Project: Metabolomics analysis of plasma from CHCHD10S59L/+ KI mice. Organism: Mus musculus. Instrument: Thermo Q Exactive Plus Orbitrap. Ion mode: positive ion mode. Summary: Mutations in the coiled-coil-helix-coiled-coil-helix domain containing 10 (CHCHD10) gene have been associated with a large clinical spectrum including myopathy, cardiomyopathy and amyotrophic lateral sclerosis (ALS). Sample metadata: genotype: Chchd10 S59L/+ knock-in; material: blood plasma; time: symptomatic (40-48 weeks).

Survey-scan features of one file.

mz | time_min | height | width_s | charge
112.979 | 14.80 | 8.9e5 | 3 | -
293.047 | 14.80 | 7.1e5 | 3 | -
60.045 | 14.82 | 5.5e5 | 2 | -
109.077 | 14.82 | 6.7e5 | 2 | -
106.087 | 14.83 | 1.3e6 | 2 | -
88.040 | 14.84 | 5.6e5 | 2 | -
60.045 | 14.84 | 5.5e5 | 3 | -
61.041 | 14.85 | 6.3e5 | 4 | -
158.154 | 14.85 | 5.8e5 | 208 | -
83.061 | 14.86 | 1.5e6 | 14 | -
106.087 | 14.86 | 1.3e6 | 3 | -
88.040 | 14.87 | 5.6e5 | 1 | -
74.097 | 14.88 | 7.3e5 | 13 | -
125.071 | 14.88 | 4.8e5 | 10 | -
292.967 | 14.88 | 4.2e5 | 6 | -
112.979 | 14.89 | 9.2e5 | 9 | -
114.092 | 14.89 | 6.2e5 | 101 | -
133.098 | 14.89 | 6.0e5 | 8 | -
109.077 | 14.90 | 1.8e6 | 7 | -
171.090 | 14.90 | 9.4e5 | 7 | -
88.040 | 14.90 | 5.9e5 | 3 | -
204.124 | 14.91 | 8.9e5 | 2 | -
351.014 | 14.91 | 8.4e5 | 2 | -
106.087 | 14.91 | 1.2e6 | 2 | -
125.091 | 14.91 | 1.1e6 | 8 | -
293.230 | 14.92 | 4.5e5 | 7 | -
60.045 | 14.92 | 4.8e5 | 5 | -
102.055 | 14.93 | 1.8e6 | 6 | -
106.087 | 14.94 | 1.3e6 | 3 | -
162.113 | 14.94 | 2.7e6 | 1 | -
349.019 | 14.94 | 2.4e6 | 1 | -
132.077 | 14.94 | 1.7e6 | 1 | -
104.108 | 14.94 | 1.2e6 | 1 | -
144.102 | 14.94 | 8.4e5 | 1 | -
223.989 | 14.94 | 8.3e5 | 1 | -
61.041 | 14.94 | 7.0e5 | 2 | -
291.013 | 14.94 | 4.4e5 | 1 | -
427.097 | 14.95 | 1.6e6 | 10 | -
61.041 | 14.96 | 6.3e5 | 1 | -
88.076 | 14.97 | 1.3e6 | 1 | -
143.997 | 14.97 | 2.5e6 | 52 | -
74.097 | 14.97 | 6.8e5 | 7 | -
106.087 | 14.99 | 1.4e6 | 2 | 1
88.076 | 14.99 | 1.2e6 | 1 | -
86.061 | 14.99 | 8.0e5 | 7 | -
60.045 | 14.99 | 7.4e5 | 3 | -
292.966 | 14.99 | 4.9e5 | 7 | -
102.055 | 15.00 | 1.7e6 | 3 | -
74.061 | 15.00 | 7.1e5 | 10 | -
293.151 | 15.00 | 8.6e5 | 2 | -
350.157 | 15.00 | 3.9e5 | 5 | -
204.124 | 15.01 | 1.3e6 | 2 | 1
223.989 | 15.01 | 6.6e5 | 2 | -
70.066 | 15.01 | 5.7e5 | 15 | -
291.013 | 15.01 | 5.6e5 | 1 | -
130.050 | 15.01 | 4.3e5 | 12 | -
81.045 | 15.01 | 3.9e5 | 3 | -
138.055 | 15.01 | 3.9e5 | 2 | -
349.019 | 15.02 | 2.8e6 | 2 | -
132.077 | 15.02 | 1.8e6 | 2 | -
104.108 | 15.02 | 1.8e6 | 2 | 1
351.014 | 15.02 | 1.0e6 | 2 | 1
114.067 | 15.02 | 1.0e6 | 2 | -
144.102 | 15.02 | 9.5e5 | 2 | -
346.020 | 15.02 | 6.8e5 | 2 | -
119.090 | 15.02 | 6.2e5 | 8 | -
170.118 | 15.02 | 5.5e5 | 2 | -
160.134 | 15.02 | 5.0e5 | 2 | -
638.102 | 15.02 | 5.0e5 | 16 | -
158.118 | 15.02 | 4.9e5 | 3 | -
147.077 | 15.02 | 4.1e5 | 2 | -
143.082 | 15.02 | 4.0e5 | 9 | -
186.957 | 15.02 | 3.9e5 | 1 | -
106.087 | 15.02 | 1.2e6 | 3 | -
88.040 | 15.02 | 5.4e5 | 2 | -
88.076 | 15.03 | 1.2e6 | 3 | -
112.979 | 15.04 | 1.1e6 | 3 | -
293.231 | 15.04 | 5.2e5 | 6 | -
60.045 | 15.04 | 5.6e5 | 1 | -
112.979 | 15.05 | 1.0e6 | 3 | -
412.138 | 15.05 | 6.4e5 | 3 | -
360.250 | 15.05 | 1.2e6 | 4 | -
86.061 | 15.06 | 8.1e5 | 3 | -
144.066 | 15.06 | 1.3e6 | 18 | -
114.056 | 15.06 | 8.7e5 | 39 | -
276.193 | 15.06 | 5.1e5 | 5 | -
88.076 | 15.07 | 1.2e6 | 2 | -
70.066 | 15.07 | 4.8e5 | 3 | -
260.173 | 15.07 | 7.1e5 | 5 | -
106.087 | 15.08 | 1.5e6 | 7 | -
61.041 | 15.08 | 6.5e5 | 2 | -
83.061 | 15.08 | 9.9e5 | 2 | -
88.040 | 15.09 | 6.3e5 | 3 | -
292.967 | 15.09 | 5.2e5 | 5 | -
60.045 | 15.09 | 4.9e5 | 2 | -
112.979 | 15.09 | 1.1e6 | 1 | -
296.106 | 15.09 | 6.0e5 | 38 | -
430.185 | 15.09 | 4.7e5 | 5 | -
70.066 | 15.09 | 4.5e5 | 2 | -
102.055 | 15.10 | 2.3e6 | 4 | -
61.041 | 15.11 | 6.4e5 | 2 | -
102.055 | 15.12 | 2.4e6 | 1 | -
226.084 | 15.12 | 1.7e6 | 6 | 1
662.088 | 15.12 | 5.3e5 | 18 | -
132.102 | 15.12 | 1.1e6 | 35 | -
293.231 | 15.12 | 5.4e5 | 6 | -
60.045 | 15.12 | 5.3e5 | 4 | -
88.040 | 15.12 | 5.3e5 | 2 | -
86.061 | 15.13 | 8.1e5 | 3 | -
147.085 | 15.13 | 3.9e5 | 64 | -
254.078 | 15.14 | 3.9e5 | 4 | -
83.061 | 15.15 | 1.1e6 | 7 | -
661.085 | 15.15 | 1.7e6 | 30 | -
145.098 | 15.15 | 9.3e5 | 14 | -
349.057 | 15.15 | 7.2e5 | 33 | 1
88.040 | 15.15 | 5.7e5 | 1 | -
496.065 | 15.15 | 5.6e5 | 5 | -
112.076 | 15.16 | 5.5e5 | 16 | -
143.997 | 15.17 | 2.6e6 | 10 | -
106.087 | 15.17 | 1.2e6 | 1 | -
86.061 | 15.17 | 7.2e5 | 1 | -
292.964 | 15.17 | 4.7e5 | 3 | -
205.119 | 15.18 | 6.6e5 | 11 | -
208.040 | 15.18 | 2.1e6 | 50 | -
293.150 | 15.18 | 1.4e6 | 2 | -
112.979 | 15.18 | 1.1e6 | 6 | -
184.170 | 15.18 | 9.4e5 | 6 | 1
414.999 | 15.18 | 5.2e5 | 15 | -
154.005 | 15.18 | 4.7e5 | 26 | -
371.076 | 15.18 | 4.4e5 | 26 | -
171.006 | 15.18 | 4.2e5 | 34 | -
173.093 | 15.19 | 2.0e6 | 11 | 1
151.116 | 15.19 | 4.3e5 | 45 | -
158.118 | 15.19 | 4.1e5 | 3 | -
349.019 | 15.19 | 2.6e6 | 1 | 1
347.014 | 15.19 | 2.0e6 | 2 | 1
104.108 | 15.19 | 1.7e6 | 1 | -
132.077 | 15.19 | 1.6e6 | 1 | -
204.124 | 15.19 | 1.3e6 | 1 | -
144.102 | 15.19 | 1.1e6 | 1 | -
223.989 | 15.19 | 9.7e5 | 1 | -
114.067 | 15.19 | 8.5e5 | 2 | -
160.134 | 15.19 | 7.1e5 | 1 | -
170.118 | 15.19 | 5.4e5 | 1 | -
291.013 | 15.19 | 4.2e5 | 1 | -
130.050 | 15.19 | 4.0e5 | 8 | -
147.077 | 15.19 | 4.0e5 | 1 | -
106.087 | 15.20 | 1.3e6 | 3 | -
86.061 | 15.20 | 8.1e5 | 13 | -
88.040 | 15.21 | 5.8e5 | 4 | -
70.066 | 15.21 | 4.3e5 | 9 | -
60.045 | 15.21 | 6.8e5 | 3 | -
185.024 | 15.22 | 1.6e6 | 53 | 1
624.141 | 15.22 | 7.3e5 | 44 | -
144.066 | 15.22 | 1.3e6 | 19 | -
372.072 | 15.22 | 8.0e5 | 28 | -
61.041 | 15.22 | 7.2e5 | 3 | -
293.231 | 15.23 | 5.5e5 | 6 | -
88.040 | 15.24 | 6.4e5 | 2 | -
433.009 | 15.25 | 5.5e5 | 29 | -
335.039 | 15.25 | 5.7e5 | 29 | -
214.918 | 15.25 | 5.6e5 | 25 | -
102.092 | 15.25 | 4.3e5 | 174 | -
232.929 | 15.25 | 3.9e5 | 23 | -
88.076 | 15.25 | 1.3e6 | 2 | -
60.045 | 15.25 | 6.7e5 | 2 | -
292.967 | 15.25 | 4.9e5 | 4 | -
323.182 | 15.25 | 4.0e5 | 10 | -
88.040 | 15.27 | 4.8e5 | 3 | -
122.097 | 15.28 | 1.9e6 | 17 | -
106.087 | 15.28 | 1.4e6 | 4 | -
72.082 | 15.28 | 7.0e5 | 4 | -
442.185 | 15.28 | 5.3e5 | 5 | -
129.980 | 15.28 | 4.1e5 | 14 | -
88.076 | 15.28 | 1.0e6 | 1 | -
61.041 | 15.28 | 6.1e5 | 2 | -
330.132 | 15.29 | 9.3e5 | 4 | -
74.097 | 15.29 | 6.5e5 | 23 | -
112.979 | 15.29 | 1.4e6 | 14 | -
304.163 | 15.29 | 1.2e6 | 4 | -
293.231 | 15.29 | 4.2e5 | 5 | -
61.041 | 15.30 | 7.2e5 | 5 | -
273.040 | 15.30 | 4.6e5 | 7 | -
256.061 | 15.31 | 9.4e5 | 7 | -
522.091 | 15.31 | 4.4e5 | 4 | -
255.945 | 15.31 | 4.1e5 | 29 | -
507.126 | 15.32 | 2.1e6 | 5 | 1
799.219 | 15.32 | 5.3e5 | 8 | -
178.085 | 15.32 | 1.5e6 | 6 | -
83.061 | 15.32 | 1.3e6 | 10 | -
215.034 | 15.33 | 8.3e5 | 6 | -
261.040 | 15.33 | 9.1e5 | 6 | -
179.091 | 15.33 | 1.5e6 | 6 | -
233.045 | 15.34 | 8.8e5 | 6 | -
103.124 | 15.34 | 4.6e5 | 17 | -
88.040 | 15.34 | 5.1e5 | 3 | -
292.967 | 15.36 | 4.0e5 | 8 | -
74.061 | 15.37 | 7.2e5 | 31 | -
112.076 | 15.37 | 4.0e5 | 2 | -
88.040 | 15.37 | 4.4e5 | 1 | -
